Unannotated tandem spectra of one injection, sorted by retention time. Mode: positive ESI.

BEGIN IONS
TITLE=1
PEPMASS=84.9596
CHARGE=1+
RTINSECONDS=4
67.9341 6
68.0720 5
72.9364 100
72.9617 7
END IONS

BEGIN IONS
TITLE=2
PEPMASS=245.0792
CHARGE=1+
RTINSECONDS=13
113.9063 41
139.8767 84
139.9074 9
140.0192 91
149.0241 74
169.9378 50
183.9058 84
198.9255 32
198.9689 4
204.8529 32
210.8723 67
210.9311 5
221.8075 100
221.8517 7
242.8521 39
END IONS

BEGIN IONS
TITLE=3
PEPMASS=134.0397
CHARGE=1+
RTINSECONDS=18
60.9866 58
62.9805 20
75.0019 38
78.9968 35
86.0169 67
86.0574 3
88.9801 4
93.0278 4
95.0078 18
95.0388 5
118.9187 100
END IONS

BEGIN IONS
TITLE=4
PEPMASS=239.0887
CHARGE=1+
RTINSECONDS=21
71.9291 31
156.9544 4
164.1421 16
172.8614 56
187.8971 100
END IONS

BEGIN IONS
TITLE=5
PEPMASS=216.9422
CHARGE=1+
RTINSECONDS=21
60.9855 100
61.0085 10
61.0257 5
84.9574 13
111.0457 21
112.0074 55
112.0468 5
135.8697 37
136.9198 26
143.0499 46
153.1659 16
154.0165 13
180.9176 41
189.0494 73
189.1004 6
189.1937 3
198.9270 41
END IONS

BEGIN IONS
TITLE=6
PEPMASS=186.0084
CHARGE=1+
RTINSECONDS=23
60.9384 22
73.9450 10
74.1013 3
74.9533 10
84.9587 29
85.9436 21
93.9734 14
96.9603 100
100.9566 13
101.9677 5
112.9740 18
113.9638 11
126.9711 13
140.9667 15
146.9108 6
167.9168 14
END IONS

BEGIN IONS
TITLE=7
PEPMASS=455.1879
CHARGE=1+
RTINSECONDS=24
113.0333 41
114.0269 42
148.0598 25
148.0851 4
193.9366 12
227.2274 7
280.8221 32
305.7841 6
321.3701 6
360.8205 30
360.8779 3
369.8736 42
389.4274 11
389.7982 5
391.9908 4
402.3282 3
406.8343 46
409.7605 4
436.4091 12
437.7582 13
437.7945 13
455.1854 100
END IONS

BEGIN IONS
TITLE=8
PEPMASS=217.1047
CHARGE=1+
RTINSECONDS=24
84.9591 82
84.9785 11
84.9947 3
88.9528 32
111.8936 100
111.9232 14
136.9278 94
136.9861 74
137.0253 7
138.9197 48
138.9748 4
153.1184 16
166.9941 19
169.9116 83
169.9689 6
190.9270 23
198.9247 14
206.1734 14
207.8983 7
END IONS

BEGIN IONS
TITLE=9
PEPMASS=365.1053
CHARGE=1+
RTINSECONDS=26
198.1229 13
204.2390 15
204.8004 9
226.8699 20
273.9156 10
274.0832 3
297.8087 10
303.8061 21
319.7757 35
327.7668 100
327.8163 9
327.8407 6
330.2005 33
365.1043 39
END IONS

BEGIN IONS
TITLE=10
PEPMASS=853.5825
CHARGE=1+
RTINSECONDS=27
97.0682 7
195.9233 17
278.0121 23
278.0411 6
316.3934 39
316.6743 12
321.9023 24
391.2563 7
435.1417 15
566.7086 9
667.3674 30
682.5710 13
764.9589 34
765.3670 100
765.4316 16
775.1476 75
775.2622 4
775.5455 61
784.4225 66
807.6051 37
807.6706 6
837.2100 28
END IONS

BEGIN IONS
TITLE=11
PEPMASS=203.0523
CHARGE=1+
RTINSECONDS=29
86.0651 75
93.9606 10
102.0907 79
115.9549 95
127.9723 100
129.9673 15
149.9068 17
152.9793 89
153.0294 8
190.8651 5
END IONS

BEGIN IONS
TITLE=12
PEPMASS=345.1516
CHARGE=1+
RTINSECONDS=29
84.9598 91
84.9850 11
96.9377 79
97.0275 89
113.8615 13
119.0363 69
130.0879 71
150.9180 6
230.9074 44
240.8418 100
240.9068 5
246.0309 37
249.8677 49
259.8095 26
261.9281 4
274.9137 35
287.0998 6
288.2150 24
303.0414 4
306.8717 43
322.3525 40
345.1543 57
END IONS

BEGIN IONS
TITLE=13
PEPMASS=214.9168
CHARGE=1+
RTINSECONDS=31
83.0485 47
83.0757 3
84.9578 67
84.9915 5
95.0843 48
96.9356 63
96.9599 39
112.0046 47
112.9910 66
113.0091 19
113.0352 6
115.9629 19
140.1054 56
143.9354 40
158.1749 4
181.2069 9
198.9312 100
198.9680 15
198.9934 6
199.1408 9
200.0635 7
204.8957 15
END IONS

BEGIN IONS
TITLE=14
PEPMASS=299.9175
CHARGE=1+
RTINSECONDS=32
70.9995 14
84.9579 100
84.9960 5
100.9556 34
131.9502 14
131.9637 7
136.8245 11
146.9959 23
171.0183 22
258.8885 7
261.3250 16
264.0553 13
264.1514 7
293.7561 8
297.2866 14
END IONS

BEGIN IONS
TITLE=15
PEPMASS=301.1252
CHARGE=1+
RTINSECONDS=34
76.9284 62
84.9586 100
84.9767 14
136.0618 36
136.8425 5
137.0622 28
165.9298 12
167.9886 19
168.0108 4
172.9984 4
173.0260 7
173.0494 11
210.8931 43
211.8545 20
244.8883 53
244.9322 4
270.8147 6
274.8777 26
285.7847 17
294.8210 64
294.8954 3
301.1259 12
END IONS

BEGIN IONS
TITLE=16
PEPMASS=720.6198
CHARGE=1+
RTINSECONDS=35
253.8773 5
253.9050 3
261.2947 20
466.4561 13
466.4770 10
479.0090 7
552.1717 18
594.0182 8
597.6019 7
598.6541 8
616.1567 25
640.5984 19
665.6654 10
669.5884 18
669.6283 21
669.6907 5
671.3168 100
671.4012 5
END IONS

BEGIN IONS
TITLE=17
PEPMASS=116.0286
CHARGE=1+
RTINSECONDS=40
72.9375 6
74.0320 10
74.9983 37
75.0245 8
86.0163 100
86.0567 7
END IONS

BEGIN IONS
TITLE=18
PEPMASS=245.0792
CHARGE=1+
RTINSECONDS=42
102.0907 100
102.1368 5
113.9058 74
114.9705 86
115.0104 6
128.8731 30
166.9270 71
188.9019 14
209.8714 94
211.9081 14
213.2009 11
226.9225 27
227.8827 21
228.9719 16
240.0893 40
END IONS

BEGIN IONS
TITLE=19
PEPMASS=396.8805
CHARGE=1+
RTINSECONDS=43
137.8696 5
145.1185 10
178.0708 34
260.7870 26
289.0429 34
304.7133 24
314.8506 32
318.7895 16
330.2710 40
339.8688 93
342.8454 95
350.1222 15
350.1426 9
361.1205 17
362.3292 100
362.4163 5
371.9074 27
END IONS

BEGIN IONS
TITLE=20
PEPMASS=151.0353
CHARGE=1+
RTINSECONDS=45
66.0188 43
66.0413 4
66.9316 26
67.9347 32
68.0172 32
68.9620 28
68.9817 100
69.0054 7
69.9679 6
84.9389 12
102.9405 6
104.9589 17
137.9630 8
END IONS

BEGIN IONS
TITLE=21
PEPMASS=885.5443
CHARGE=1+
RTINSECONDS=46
98.1025 7
174.0160 9
185.9821 5
253.0401 10
404.4105 10
468.4043 16
793.4849 97
793.5811 7
798.0353 100
798.1149 13
798.2819 16
822.5162 7
823.1227 97
823.6042 11
840.4709 29
END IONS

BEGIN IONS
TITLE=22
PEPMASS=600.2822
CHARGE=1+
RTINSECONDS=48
82.9610 17
87.9537 5
136.0583 24
233.7724 5
241.0237 4
263.1447 32
286.1161 7
327.2236 7
524.7904 4
538.0112 9
546.5148 5
563.7291 23
582.2676 100
582.3745 4
582.5676 4
583.2740 54
583.7697 10
583.8867 4
584.3748 13
584.6921 6
585.1462 5
END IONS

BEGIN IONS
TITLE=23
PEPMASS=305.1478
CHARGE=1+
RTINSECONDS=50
80.0512 26
84.9585 49
86.0592 39
112.1100 33
131.9922 45
143.0122 40
145.0235 17
146.0101 41
147.0229 30
159.0209 26
160.0223 17
169.0280 20
172.8590 43
183.0431 78
185.0562 24
185.8445 17
187.0713 21
201.8843 18
257.1245 100
259.1390 58
261.1382 22
265.8011 39
END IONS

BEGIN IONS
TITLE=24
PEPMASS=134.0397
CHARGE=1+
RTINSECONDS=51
60.9858 100
61.0170 4
66.8802 7
67.0520 4
75.0007 46
79.0567 4
86.0172 11
88.0144 18
92.9896 8
102.0092 21
102.1177 6
104.0876 5
108.0433 22
END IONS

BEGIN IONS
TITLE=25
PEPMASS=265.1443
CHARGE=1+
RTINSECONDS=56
84.0786 21
94.0623 19
96.0796 21
137.0130 38
139.0120 19
179.0463 15
181.0542 14
182.9599 29
189.0237 13
189.0450 16
191.0594 39
203.0557 19
220.0679 27
220.8846 18
232.0853 35
233.0863 15
234.1012 65
235.1049 37
236.1004 22
254.2505 11
261.1154 40
263.1245 100
END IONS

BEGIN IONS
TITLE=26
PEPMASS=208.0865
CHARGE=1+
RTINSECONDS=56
64.0160 44
64.0374 4
64.0615 4
83.0662 27
84.0793 44
84.1039 3
111.9288 24
111.9439 13
136.9934 65
137.0114 100
188.0712 7
206.0681 59
206.1033 8
END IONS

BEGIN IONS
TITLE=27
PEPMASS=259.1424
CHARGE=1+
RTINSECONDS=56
62.9819 39
63.0086 4
113.9076 65
113.9376 6
128.9935 10
129.9942 42
143.0052 22
145.0252 100
145.0650 6
185.0586 69
185.1190 4
201.8903 54
END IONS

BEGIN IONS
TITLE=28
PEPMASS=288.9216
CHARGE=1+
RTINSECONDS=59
70.0647 92
90.9775 100
91.0087 7
91.0462 35
91.0958 7
195.1397 11
221.9889 5
END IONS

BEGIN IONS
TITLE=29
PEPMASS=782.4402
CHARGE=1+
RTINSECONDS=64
80.9478 97
253.0354 8
256.8181 35
372.7336 52
374.7306 14
432.6918 16
434.1453 21
434.6873 55
546.6089 100
547.3865 12
548.6013 78
550.6102 86
550.8535 29
606.5626 9
608.5731 54
608.6196 8
609.8171 8
619.9289 40
666.5189 55
666.8901 20
668.5145 46
723.1336 24
END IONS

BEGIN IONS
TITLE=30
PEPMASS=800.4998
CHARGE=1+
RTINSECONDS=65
286.2456 10
376.7221 65
448.6692 11
501.1465 15
548.6093 20
549.2272 20
550.6021 14
574.7834 13
618.5896 100
618.7011 6
681.6193 4
END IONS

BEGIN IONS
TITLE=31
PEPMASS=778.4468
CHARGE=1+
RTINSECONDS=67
80.9466 100
254.8230 46
256.8151 33
374.7679 11
374.9533 23
393.2826 23
430.6974 97
486.6534 18
488.6552 73
546.6064 71
548.6078 63
548.6479 11
602.5791 21
604.5620 16
662.5256 99
663.9148 26
664.5247 51
664.8026 18
722.4798 64
722.9620 10
755.3879 9
778.4464 12
END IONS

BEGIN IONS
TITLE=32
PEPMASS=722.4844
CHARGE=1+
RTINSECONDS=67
138.9046 88
250.9864 28
254.8254 58
256.8203 100
257.1026 13
261.9793 37
313.1552 11
370.7422 11
374.7216 9
376.7266 74
387.3679 31
430.6838 5
432.6846 31
489.0088 13
490.6511 59
490.6996 9
490.7478 4
491.4275 21
506.2911 10
547.8304 9
548.5989 7
END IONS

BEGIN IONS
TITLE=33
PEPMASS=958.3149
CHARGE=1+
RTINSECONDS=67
80.9473 100
82.9455 19
82.9679 4
331.3306 11
713.0198 5
728.4673 7
780.4346 18
782.4333 35
782.9167 6
784.4389 56
785.0571 8
785.9531 6
786.4207 9
END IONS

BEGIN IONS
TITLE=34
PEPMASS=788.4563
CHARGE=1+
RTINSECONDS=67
80.9466 55
122.8717 5
230.8755 24
284.1374 33
311.1574 8
453.4811 4
550.8109 7
554.5993 100
554.6655 4
611.0052 17
611.2539 8
614.2669 5
668.5214 4
673.3733 13
730.4778 25
747.6456 4
751.9588 47
781.2654 35
END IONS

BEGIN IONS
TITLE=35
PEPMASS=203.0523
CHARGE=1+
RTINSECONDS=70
78.2688 12
112.1107 100
112.1552 6
112.3466 7
112.5229 26
126.3559 9
129.3968 12
129.4919 23
164.4894 9
END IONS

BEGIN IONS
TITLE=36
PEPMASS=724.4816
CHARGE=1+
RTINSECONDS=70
140.9959 13
196.8657 15
254.8237 42
256.8176 8
257.0049 8
257.1368 18
258.8127 11
372.7416 100
372.8984 10
374.7301 49
383.7686 8
399.8871 12
430.9076 5
488.6552 16
491.0420 9
549.2570 15
550.3009 5
550.6032 23
551.5381 15
551.8885 5
561.8298 6
609.5508 6
END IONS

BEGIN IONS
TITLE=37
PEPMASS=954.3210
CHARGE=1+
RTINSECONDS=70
80.9474 40
249.7258 6
254.9304 13
323.2583 8
488.6550 9
542.2205 5
662.5234 5
665.7986 8
724.4661 12
778.4462 56
778.5107 4
778.9962 8
779.0291 25
780.4422 100
780.7073 22
780.7710 3
782.4376 81
782.7960 13
783.6773 7
784.9642 10
885.0047 3
END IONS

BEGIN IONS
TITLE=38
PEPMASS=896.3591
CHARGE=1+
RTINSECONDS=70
80.9473 42
141.1658 13
254.8210 32
294.7545 8
337.1245 9
348.3862 11
401.2343 8
430.6841 6
431.0663 6
490.6508 30
604.5707 18
606.5739 8
611.0735 6
662.5319 19
664.5298 44
675.9451 7
720.4929 17
780.4474 45
782.4396 100
782.7974 12
820.5219 10
863.8724 14
END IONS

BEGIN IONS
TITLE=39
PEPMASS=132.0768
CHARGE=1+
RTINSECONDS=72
90.0532 100
END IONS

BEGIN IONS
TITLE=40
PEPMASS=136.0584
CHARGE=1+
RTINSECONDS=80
79.9630 5
80.9478 100
119.0351 25
120.0190 8
136.0592 72
END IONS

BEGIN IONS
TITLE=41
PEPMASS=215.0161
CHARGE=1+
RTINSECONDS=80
60.0432 96
70.0648 100
70.1071 3
70.3051 24
70.5861 18
75.5155 10
83.7111 4
END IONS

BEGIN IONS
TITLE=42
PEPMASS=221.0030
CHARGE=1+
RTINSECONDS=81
62.9820 100
63.0104 10
63.0211 4
73.0031 12
79.0518 81
79.0786 7
91.0544 88
91.0894 7
93.0678 62
93.1026 5
104.9920 80
118.0413 80
118.0705 10
118.0916 4
165.0507 53
165.0755 12
174.7970 31
186.8057 10
198.2236 10
END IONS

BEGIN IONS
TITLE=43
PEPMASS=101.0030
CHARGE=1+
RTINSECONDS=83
60.0803 100
69.5357 16
END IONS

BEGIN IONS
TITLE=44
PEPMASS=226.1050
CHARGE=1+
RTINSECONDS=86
86.9994 20
130.1578 5
156.0644 38
165.0834 42
169.0906 75
184.1183 18
194.1624 80
208.1033 100
END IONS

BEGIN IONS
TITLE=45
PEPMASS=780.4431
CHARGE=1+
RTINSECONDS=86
80.9477 100
82.8732 14
82.9437 31
312.7803 7
314.7796 31
316.7754 12
430.6962 38
432.6877 54
433.0920 7
490.6531 22
546.6133 37
548.6078 64
550.6120 10
604.5766 29
608.5662 9
662.5275 10
662.8158 7
664.5238 52
666.5229 45
722.4883 12
724.4831 10
780.4398 29
END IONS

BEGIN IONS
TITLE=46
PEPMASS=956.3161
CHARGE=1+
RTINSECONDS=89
80.9468 25
96.0222 6
226.9814 9
548.6093 8
550.3441 7
557.4277 11
623.7884 5
664.5301 49
666.5235 15
759.1220 7
778.4397 5
780.4380 41
782.4377 100
783.2765 8
784.4310 24
784.8622 5
785.6813 6
839.6868 6
840.5182 6
841.7094 5
922.0631 10
END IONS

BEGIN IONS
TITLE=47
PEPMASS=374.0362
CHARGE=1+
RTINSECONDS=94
80.9470 59
80.9704 4
82.9433 69
83.0213 6
138.9052 6
140.9025 27
141.9844 14
158.0157 11
173.0275 21
195.9918 10
198.8621 5
199.0440 12
213.0248 6
226.9807 8
247.0035 11
253.7587 7
265.0122 15
323.0447 14
340.0470 6
356.0224 16
361.9551 5
374.0346 100
END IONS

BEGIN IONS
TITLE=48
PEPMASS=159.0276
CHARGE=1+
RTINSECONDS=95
72.0794 100
85.0266 55
143.0399 5
END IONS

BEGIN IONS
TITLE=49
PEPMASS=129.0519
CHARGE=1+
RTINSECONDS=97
86.0594 100
86.0833 18
88.9103 23
102.9191 15
END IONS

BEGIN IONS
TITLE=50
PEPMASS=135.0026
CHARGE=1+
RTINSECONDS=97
72.0916 4
78.0336 100
86.0962 40
112.8688 12
END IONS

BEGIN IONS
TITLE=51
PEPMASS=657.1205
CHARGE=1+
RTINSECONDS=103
117.0728 4
183.8861 4
385.0316 12
449.0911 2
491.0111 2
513.7169 6
528.0812 22
540.7408 25
657.1257 100
END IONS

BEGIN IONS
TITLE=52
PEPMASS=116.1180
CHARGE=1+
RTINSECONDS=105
71.0599 100
71.0845 5
75.6547 6
89.6121 4
91.3036 6
101.2355 5
END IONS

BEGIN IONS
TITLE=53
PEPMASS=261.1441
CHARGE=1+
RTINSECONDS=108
80.9466 93
80.9857 5
82.9439 100
94.0721 29
103.0364 29
103.0609 5
118.9598 24
118.9852 5
137.1037 36
155.0881 74
158.1150 84
165.1191 7
165.2041 6
186.9958 69
206.2228 12
206.2380 7
215.1431 43
216.1397 37
END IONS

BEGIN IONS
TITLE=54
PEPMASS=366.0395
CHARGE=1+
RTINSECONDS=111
84.0435 71
132.9841 17
142.0845 24
165.0655 8
176.0914 30
192.0200 100
262.0276 50
262.0746 4
304.2430 7
305.2817 6
357.0698 21
366.0359 65
END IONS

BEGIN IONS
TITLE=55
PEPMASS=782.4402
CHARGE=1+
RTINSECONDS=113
80.9485 70
200.8577 29
254.8202 13
374.7302 21
430.6976 100
432.6939 29
523.7252 12
546.6120 26
548.6099 79
550.5981 39
552.6136 12
606.5686 34
608.5562 18
610.5529 27
662.5192 20
664.5259 66
666.5117 43
666.7195 32
668.5211 14
670.5754 39
722.7921 20
723.7701 12
END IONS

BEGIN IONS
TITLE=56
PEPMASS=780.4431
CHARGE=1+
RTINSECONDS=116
80.9471 56
254.8234 43
258.8125 15
314.7744 34
378.2069 15
432.6906 17
434.6884 29
488.6530 19
489.8486 21
490.6555 18
548.6102 100
549.5613 11
550.5911 25
603.5718 14
604.5611 25
662.5242 12
664.4789 13
666.5268 72
686.9296 20
719.8351 15
720.4847 14
724.4850 84
END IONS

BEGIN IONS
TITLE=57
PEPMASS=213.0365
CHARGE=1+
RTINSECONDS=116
70.0624 45
80.9467 100
80.9835 8
113.8801 19
126.0353 11
155.1533 24
END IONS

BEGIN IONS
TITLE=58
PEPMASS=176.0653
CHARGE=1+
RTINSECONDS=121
71.0671 88
71.0898 11
112.0718 58
150.0269 100
150.0687 10
END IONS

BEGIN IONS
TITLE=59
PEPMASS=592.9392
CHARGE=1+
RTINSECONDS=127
86.0356 7
97.0279 18
99.9270 9
136.0623 100
136.1106 9
152.0534 39
219.0749 25
303.0131 16
397.2160 15
418.3747 6
419.8507 21
420.9407 25
440.8716 14
474.2852 6
475.9679 33
476.8945 22
516.5242 13
535.7596 11
543.9044 23
559.4326 6
560.9163 51
575.9247 28
END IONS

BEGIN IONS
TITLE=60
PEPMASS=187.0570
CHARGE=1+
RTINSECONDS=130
83.0575 50
86.9906 100
93.8757 8
116.0462 34
128.9084 54
END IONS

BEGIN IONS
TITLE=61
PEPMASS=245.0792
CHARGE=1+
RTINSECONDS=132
72.0430 100
72.0788 5
74.0612 90
74.1043 3
74.9316 65
79.9042 15
162.9041 99
170.0509 85
170.0998 6
END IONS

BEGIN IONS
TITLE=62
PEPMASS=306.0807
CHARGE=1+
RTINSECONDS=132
82.9431 27
84.0428 28
88.0965 23
120.8939 12
130.0510 100
130.0983 5
170.0268 21
174.0367 71
175.0446 15
175.0727 3
236.0246 24
245.0582 27
251.9630 7
291.0633 24
END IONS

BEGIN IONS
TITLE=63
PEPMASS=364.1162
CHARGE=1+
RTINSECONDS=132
80.9465 27
176.0619 61
179.0454 94
179.1094 3
185.0419 48
201.2257 31
219.0706 49
219.1176 5
220.0630 100
220.1280 5
360.2191 6
END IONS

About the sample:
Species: Homo sapiens
Mass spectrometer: 6540 Q-TOF LC/MS
Sample: time: 16 h; treatment: unstimulated control; material: MAIT cells (CD161+ TCR Va7.2+), intracellular extract
Dataset: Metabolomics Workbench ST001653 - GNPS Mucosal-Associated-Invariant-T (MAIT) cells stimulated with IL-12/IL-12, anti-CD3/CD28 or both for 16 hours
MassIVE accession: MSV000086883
